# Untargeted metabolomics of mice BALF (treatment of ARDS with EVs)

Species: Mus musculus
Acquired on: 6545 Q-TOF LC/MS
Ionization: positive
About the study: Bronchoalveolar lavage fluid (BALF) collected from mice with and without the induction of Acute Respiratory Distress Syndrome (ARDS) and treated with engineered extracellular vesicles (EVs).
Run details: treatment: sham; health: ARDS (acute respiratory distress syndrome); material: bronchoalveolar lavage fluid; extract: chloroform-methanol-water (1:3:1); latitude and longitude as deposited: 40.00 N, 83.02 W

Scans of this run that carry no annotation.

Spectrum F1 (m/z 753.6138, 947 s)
83.0842 | 2 / 86.0966 | 8 / 146.9823 | 14 / 217.1213 | 3 / 301.1423 | 100 / 302.1450 | 3 /
475.4599 | 26 / 476.4606 | 2 / 478.3319 | 9 / 479.3334 | 3 / 549.4921 | 4 / 551.5078 | 2 /
571.4739 | 6 / 571.5109 | 3 / 624.9184 | 2 / 625.4116 | 3 / 695.4603 | 14 / 711.4142 | 3

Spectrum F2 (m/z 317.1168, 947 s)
57.0677 | 46 / 68.9818 | 100 / 81.0680 | 38 / 212.9170 | 31 / 225.1821 | 75 / 252.8219 | 52 /
261.1666 | 56 / 285.1644 | 57 / 299.1642 | 24

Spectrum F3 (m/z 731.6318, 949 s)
184.0741 | 8 / 279.1571 | 1 / 453.4796 | 52 / 454.4820 | 9 / 454.8203 | 2 / 479.3322 | 1 /
631.2238 | 1 / 665.0004 | 1 / 706.5388 | 1 / 715.2278 | 3 / 722.3489 | 2 / 728.3828 | 2 /
731.6331 | 100

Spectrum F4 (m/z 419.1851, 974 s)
64.9852 | 6 / 71.0841 | 4 / 78.9854 | 2 / 86.0965 | 6 / 86.8951 | 1 / 95.0842 | 2 /
104.0231 | 5 / 107.0483 | 13 / 149.0656 | 1 / 153.1151 | 4 / 155.0352 | 7 / 159.0867 | 6 /
182.1962 | 1 / 201.1262 | 5 / 204.9775 | 3 / 217.1568 | 3 / 218.1651 | 1 / 285.1338 | 4 /
285.2626 | 3 / 295.1902 | 5 / 299.1750 | 2 / 321.1983 | 1 / 343.7595 | 2 / 344.1980 | 1 /
361.2244 | 2 / 386.2364 | 3 / 387.0057 | 2 / 387.2500 | 2 / 390.2714 | 4 / 419.1844 | 100

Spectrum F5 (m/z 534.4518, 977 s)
59.0456 | 2 / 80.9497 | 7 / 102.0876 | 3 / 124.9735 | 5 / 149.0578 | 3 / 171.1013 | 6 /
181.0357 | 4 / 184.0713 | 6 / 212.9915 | 3 / 219.1726 | 11 / 241.1432 | 6 / 256.2628 | 25 /
262.2608 | 2 / 305.2097 | 2 / 309.2075 | 2 / 323.2228 | 2 / 334.1670 | 2 / 335.1862 | 1 /
362.2764 | 2 / 366.9204 | 2 / 372.9370 | 4 / 406.9453 | 2 / 407.9387 | 2 / 419.2618 | 2 /
433.0638 | 3 / 452.9811 | 4 / 479.3237 | 3 / 487.1451 | 3 / 489.3004 | 2 / 497.3207 | 3 /
497.3914 | 9 / 502.3217 | 3 / 503.3063 | 2 / 516.2947 | 2 / 516.3732 | 3 / 534.4507 | 100

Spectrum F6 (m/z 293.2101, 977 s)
55.0187 | 27 / 82.0696 | 8 / 82.0788 | 3 / 111.0773 | 10 / 132.9882 | 17 / 137.1343 | 17 /
163.0789 | 11 / 199.0715 | 4 / 202.1843 | 3 / 231.1754 | 13 / 257.2052 | 5 / 258.2159 | 20 /
258.7141 | 3 / 261.1213 | 3 / 276.0125 | 5 / 293.2099 | 100

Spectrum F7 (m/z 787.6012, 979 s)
86.0942 | 2 / 184.0731 | 6 / 335.1261 | 1 / 478.3243 | 2 / 502.0823 | 1 / 654.9658 | 1 /
741.0752 | 1 / 741.7363 | 1 / 756.5496 | 2 / 767.0660 | 2 / 769.1783 | 1 / 769.9251 | 1 /
780.5316 | 2 / 783.1275 | 1 / 783.7863 | 1 / 784.7645 | 4 / 787.6031 | 100

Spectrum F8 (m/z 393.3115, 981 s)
57.0686 | 3 / 67.0548 | 5 / 80.9476 | 11 / 109.0964 | 3 / 125.0955 | 4 / 126.0531 | 84 /
135.1186 | 3 / 163.0437 | 9 / 169.0887 | 6 / 193.0905 | 9 / 221.1161 | 3 / 236.9924 | 8 /
254.8294 | 8 / 268.2635 | 13 / 277.2044 | 25 / 281.1596 | 5 / 281.1922 | 7 / 283.2657 | 2 /
290.2464 | 63 / 290.8066 | 2 / 306.0902 | 3 / 308.1927 | 3 / 309.1496 | 10 / 310.2163 | 5 /
312.0308 | 7 / 315.1950 | 5 / 323.2569 | 2 / 329.0941 | 6 / 335.3024 | 78 / 335.3693 | 2 /
343.9017 | 5 / 346.9728 | 9 / 361.2372 | 3 / 375.1399 | 2 / 390.1913 | 6 / 393.3110 | 100

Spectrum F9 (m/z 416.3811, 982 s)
55.0549 | 5 / 57.0680 | 4 / 62.9908 | 2 / 77.0042 | 3 / 96.0158 | 2 / 103.0359 | 5 /
117.0359 | 4 / 133.0675 | 3 / 164.1147 | 5 / 297.2798 | 100 / 306.2308 | 2 / 320.1712 | 3 /
327.2177 | 7 / 332.9802 | 3 / 353.2232 | 5 / 357.2021 | 2 / 360.3287 | 3 / 384.3670 | 12 /
398.3778 | 4

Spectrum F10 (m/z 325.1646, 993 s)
69.0658 | 14 / 85.0623 | 5 / 157.1767 | 26 / 195.0867 | 9 / 196.1019 | 8 / 229.8669 | 4 /
260.8642 | 25 / 260.9472 | 1 / 293.1907 | 18 / 325.1620 | 100

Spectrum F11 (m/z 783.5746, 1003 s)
86.0976 | 4 / 184.0742 | 100 / 185.0782 | 15 / 599.5106 | 2 / 600.5038 | 5 / 724.4965 | 6 /
783.5737 | 25

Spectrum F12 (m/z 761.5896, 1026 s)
105.1123 | 2 / 184.0739 | 100 / 185.0774 | 24 / 761.5896 | 16

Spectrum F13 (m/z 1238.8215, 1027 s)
86.0960 | 3 / 146.9809 | 3 / 571.4727 | 4 / 695.4614 | 18 / 753.5477 | 3 / 754.0502 | 2 /
754.5364 | 100 / 755.5384 | 14

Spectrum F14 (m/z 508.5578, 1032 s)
53.0401 | 2 / 80.0562 | 3 / 85.1034 | 1 / 124.9874 | 5 / 125.1281 | 2 / 133.0871 | 2 /
237.2244 | 1 / 299.0933 | 1 / 332.8427 | 1 / 351.8287 | 3 / 364.3588 | 2 / 384.3156 | 1 /
412.0041 | 2 / 478.3268 | 2 / 480.3271 | 3 / 508.5569 | 100

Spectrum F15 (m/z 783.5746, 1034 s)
86.0965 | 6 / 184.0742 | 100 / 185.0765 | 13 / 724.5002 | 2 / 783.5748 | 15

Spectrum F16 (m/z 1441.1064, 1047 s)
184.0743 | 77 / 185.0762 | 3 / 198.0859 | 5 / 706.5394 | 18 / 707.5449 | 25 / 708.5518 | 7 /
733.5629 | 2 / 734.5737 | 13 / 735.5733 | 13 / 735.6473 | 2 / 736.5762 | 5 / 748.5714 | 3 /
749.5828 | 2 / 754.5283 | 2 / 917.6467 | 2 / 1441.1069 | 100

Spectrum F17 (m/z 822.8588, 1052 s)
73.0261 | 3 / 81.0684 | 5 / 85.1019 | 4 / 86.0961 | 2 / 89.0595 | 3 / 104.1053 | 3 /
130.1562 | 2 / 131.1586 | 4 / 134.0901 | 3 / 146.9821 | 3 / 184.0710 | 9 / 242.2857 | 3 /
341.3562 | 100 / 342.3578 | 60 / 364.3441 | 4 / 481.2837 | 3 / 481.5096 | 52 / 482.1841 | 2 /
482.5142 | 84 / 483.5064 | 4 / 500.3185 | 4 / 571.4722 | 4 / 695.4643 | 3 / 754.5355 | 19 /
755.5398 | 6 / 756.5512 | 2 / 757.5649 | 3 / 781.4658 | 3 / 791.5326 | 2

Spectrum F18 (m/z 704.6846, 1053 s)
59.0485 | 4 / 71.0847 | 3 / 89.0567 | 4 / 184.0736 | 27 / 185.0752 | 4 / 188.0037 | 4 /
341.2910 | 3 / 363.3359 | 100 / 364.3385 | 86 / 365.3417 | 4 / 372.1095 | 6 / 469.3564 | 4 /
470.3575 | 2 / 478.3286 | 5 / 479.3294 | 3

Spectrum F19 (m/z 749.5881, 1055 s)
124.9971 | 4 / 184.0738 | 1 / 455.7280 | 1 / 479.3076 | 1 / 496.3362 | 1 / 717.3790 | 2 /
726.4213 | 2 / 729.9846 | 1 / 731.9728 | 1 / 742.5329 | 2 / 745.2979 | 1 / 745.5363 | 1 /
749.5870 | 100

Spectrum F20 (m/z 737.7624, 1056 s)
86.0973 | 3 / 103.0828 | 4 / 146.9824 | 3 / 184.0738 | 100 / 185.0777 | 50 / 185.1175 | 2 /
186.0793 | 32 / 186.2204 | 4 / 187.0829 | 5 / 341.3541 | 58 / 342.3496 | 3 / 397.4160 | 59 /
398.4187 | 3 / 549.4879 | 3 / 597.4819 | 2

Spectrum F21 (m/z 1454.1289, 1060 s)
86.0970 | 8 / 104.1093 | 5 / 184.0738 | 100 / 185.0744 | 4 / 198.0866 | 5 / 697.4828 | 2 /
719.5750 | 4 / 720.5532 | 25 / 720.5903 | 17 / 721.5598 | 8 / 721.6087 | 7 / 734.5713 | 38 /
735.5679 | 7 / 762.5970 | 2 / 844.5536 | 2 / 903.5988 | 2 / 918.6319 | 3 / 1426.4866 | 4 /
1454.1195 | 68

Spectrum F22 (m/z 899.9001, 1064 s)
282.7239 | 1 / 419.3967 | 5 / 453.4781 | 4 / 502.8684 | 1 / 503.4888 | 11 / 899.9001 | 100

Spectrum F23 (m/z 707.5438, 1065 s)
184.0734 | 100 / 185.0778 | 11 / 707.5391 | 7

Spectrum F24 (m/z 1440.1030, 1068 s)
86.0942 | 4 / 98.9814 | 4 / 184.0742 | 100 / 706.5400 | 30 / 707.5439 | 12 / 720.5515 | 8 /
733.5556 | 10 / 734.5720 | 30 / 735.3894 | 2 / 735.5806 | 3 / 748.5872 | 2 / 917.6243 | 3 /
1440.1012 | 73

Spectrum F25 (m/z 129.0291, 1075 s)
55.0541 | 5 / 56.9426 | 32 / 76.9973 | 4 / 79.0132 | 55 / 84.9597 | 8 / 84.9853 | 11 /
85.0781 | 2 / 95.0338 | 5 / 96.9384 | 9 / 97.0038 | 100 / 97.0393 | 2 / 98.9904 | 5 /
100.9295 | 4 / 109.0204 | 11

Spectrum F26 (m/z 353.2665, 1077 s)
56.0568 | 40 / 57.0708 | 19 / 82.0005 | 31 / 84.9619 | 26 / 131.0014 | 18 / 188.9669 | 10 /
212.9137 | 9 / 242.8604 | 9 / 247.9473 | 26 / 251.1295 | 9 / 253.2025 | 2 / 256.2710 | 18 /
265.0217 | 13 / 302.8625 | 11 / 304.9099 | 22 / 321.2099 | 71 / 326.9914 | 8 / 353.2673 | 100

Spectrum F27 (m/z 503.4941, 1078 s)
57.0704 | 3 / 95.0164 | 2 / 98.1144 | 1 / 108.0801 | 7 / 133.0988 | 3 / 158.0789 | 6 /
162.1366 | 2 / 184.0716 | 2 / 198.9391 | 2 / 219.0595 | 1 / 244.0358 | 1 / 275.9613 | 3 /
289.1092 | 4 / 323.2194 | 2 / 332.9915 | 2 / 337.2581 | 1 / 344.4235 | 1 / 353.2214 | 3 /
353.9564 | 1 / 388.8704 | 2 / 398.1517 | 1 / 402.9437 | 1 / 413.8812 | 4 / 415.2581 | 2 /
418.8703 | 3 / 419.3896 | 1 / 424.9397 | 3 / 441.2451 | 2 / 478.3342 | 2 / 503.4922 | 100

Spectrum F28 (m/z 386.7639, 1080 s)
57.0692 | 3 / 67.0561 | 2 / 86.0958 | 8 / 124.9979 | 3 / 163.0139 | 2 / 167.0890 | 2 /
184.0756 | 2 / 293.1794 | 9 / 294.1847 | 6 / 295.1953 | 100 / 296.1987 | 8 / 323.1348 | 4 /
329.2079 | 2

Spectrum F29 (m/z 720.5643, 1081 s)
184.0735 | 17 / 681.7854 | 3 / 688.6887 | 1 / 697.1464 | 3 / 704.7516 | 1 / 720.5597 | 100

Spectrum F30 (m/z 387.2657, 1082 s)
57.0707 | 2 / 67.0547 | 3 / 85.1008 | 2 / 86.0967 | 19 / 87.0976 | 2 / 124.9986 | 3 /
162.9436 | 2 / 163.0150 | 3 / 166.0627 | 2 / 192.9567 | 2 / 293.1777 | 3 / 295.1954 | 100 /
296.1999 | 17 / 323.2260 | 4

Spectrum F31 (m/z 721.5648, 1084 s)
153.0932 | 2 / 184.0739 | 100 / 185.0772 | 11 / 332.2977 | 2 / 394.4723 | 3 / 495.4936 | 4 /
552.5179 | 3 / 641.4916 | 5 / 654.5326 | 2 / 721.5576 | 11

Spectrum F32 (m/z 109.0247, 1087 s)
56.9648 | 3 / 76.9255 | 13 / 79.0134 | 10 / 84.9593 | 4 / 94.9351 | 12 / 94.9611 | 1 /
94.9724 | 1 / 101.0055 | 1 / 109.0244 | 100

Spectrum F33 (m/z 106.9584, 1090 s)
59.0077 | 15 / 74.9311 | 89 / 75.0035 | 53 / 76.9349 | 4 / 77.0180 | 100 / 87.9395 | 13 /
88.9513 | 4 / 89.0202 | 4 / 97.9780 | 10 / 105.0690 | 7 / 106.9559 | 52

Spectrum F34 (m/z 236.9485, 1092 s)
55.0526 | 33 / 84.9608 | 100 / 88.9689 | 13 / 128.9532 | 27 / 130.8852 | 16 / 148.1167 | 3 /
152.9241 | 14 / 154.9438 | 17 / 158.9407 | 3 / 158.9960 | 33 / 160.9633 | 15 / 170.9378 | 14 /
172.9368 | 27 / 172.9858 | 18 / 175.0514 | 22 / 180.9783 | 4 / 182.9238 | 18 / 182.9598 | 6 /
185.8773 | 12 / 186.9697 | 13 / 190.9408 | 66 / 191.0096 | 2 / 192.9407 | 88 / 193.9386 | 9 /
200.9564 | 27 / 201.0540 | 7 / 201.1062 | 16 / 204.8873 | 16 / 204.9903 | 13 / 216.9471 | 32 /
218.9375 | 62 / 219.0010 | 29 / 219.1982 | 2 / 219.2803 | 2

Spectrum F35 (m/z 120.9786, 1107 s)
56.9426 | 12 / 59.0070 | 17 / 59.0273 | 5 / 60.9847 | 6 / 61.0383 | 3 / 62.9817 | 3 /
63.0020 | 2 / 72.9856 | 17 / 75.0025 | 28 / 78.9849 | 2 / 79.9557 | 3 / 81.9637 | 4 /
82.9582 | 2 / 84.9603 | 6 / 86.9509 | 4 / 88.9066 | 5 / 88.9530 | 100 / 88.9835 | 8 /
89.0180 | 13 / 90.9937 | 5 / 92.9031 | 2 / 93.0101 | 7 / 93.9735 | 6 / 102.9756 | 4 /
102.9973 | 9 / 103.0357 | 6 / 103.0513 | 4

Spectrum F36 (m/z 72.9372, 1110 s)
55.0536 | 47 / 55.5664 | 26 / 55.9314 | 22 / 58.3931 | 5 / 72.9379 | 100

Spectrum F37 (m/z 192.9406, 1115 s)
56.9628 | 6 / 70.9834 | 4 / 84.0785 | 14 / 84.9603 | 100 / 86.9759 | 11 / 88.9526 | 9 /
88.9820 | 5 / 99.9398 | 7 / 100.9954 | 7 / 103.0163 | 11 / 104.9651 | 8 / 106.0867 | 4 /
110.0575 | 7 / 112.9414 | 6 / 114.9736 | 3 / 116.9287 | 4 / 116.9714 | 8 / 118.0125 | 6 /
118.9379 | 6 / 127.9305 | 3 / 128.9617 | 6 / 128.9852 | 5 / 129.0135 | 3 / 130.9926 | 15 /
131.0095 | 35 / 131.0772 | 3 / 132.9856 | 11 / 134.9849 | 7 / 146.9334 | 7 / 146.9697 | 8 /
160.8747 | 8 / 160.9184 | 14 / 161.0195 | 19 / 174.8749 | 6 / 175.1499 | 5 / 192.9413 | 8

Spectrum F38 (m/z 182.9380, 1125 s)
119.0085 | 13 / 136.9310 | 74 / 136.9812 | 2 / 140.9490 | 2 / 144.9777 | 2 / 150.9159 | 8 /
150.9480 | 7 / 150.9707 | 15 / 150.9898 | 38 / 151.0344 | 13 / 153.9376 | 5 / 154.9302 | 23 /
154.9741 | 5 / 164.9357 | 9 / 164.9759 | 8 / 165.0099 | 30 / 165.0499 | 23 / 173.9232 | 10 /
182.9397 | 100

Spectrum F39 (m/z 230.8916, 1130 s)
56.9655 | 2 / 57.0691 | 13 / 84.9583 | 100 / 100.9880 | 12 / 112.8975 | 21 / 124.9380 | 19 /
128.8945 | 9 / 129.0061 | 24 / 134.8922 | 6 / 138.9659 | 10 / 143.9926 | 3 / 150.9689 | 15 /
152.9028 | 4 / 152.9775 | 6 / 153.9164 | 12 / 154.9161 | 10 / 156.8886 | 82 / 156.9529 | 2 /
166.9517 | 14 / 167.9512 | 10 / 168.9747 | 9 / 169.0033 | 20 / 180.9720 | 47 / 182.9373 | 8 /
198.9366 | 32 / 198.9833 | 18 / 212.9451 | 5

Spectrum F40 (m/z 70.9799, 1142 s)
70.9428 | 2 / 70.9814 | 33 / 71.0062 | 1 / 71.0490 | 100
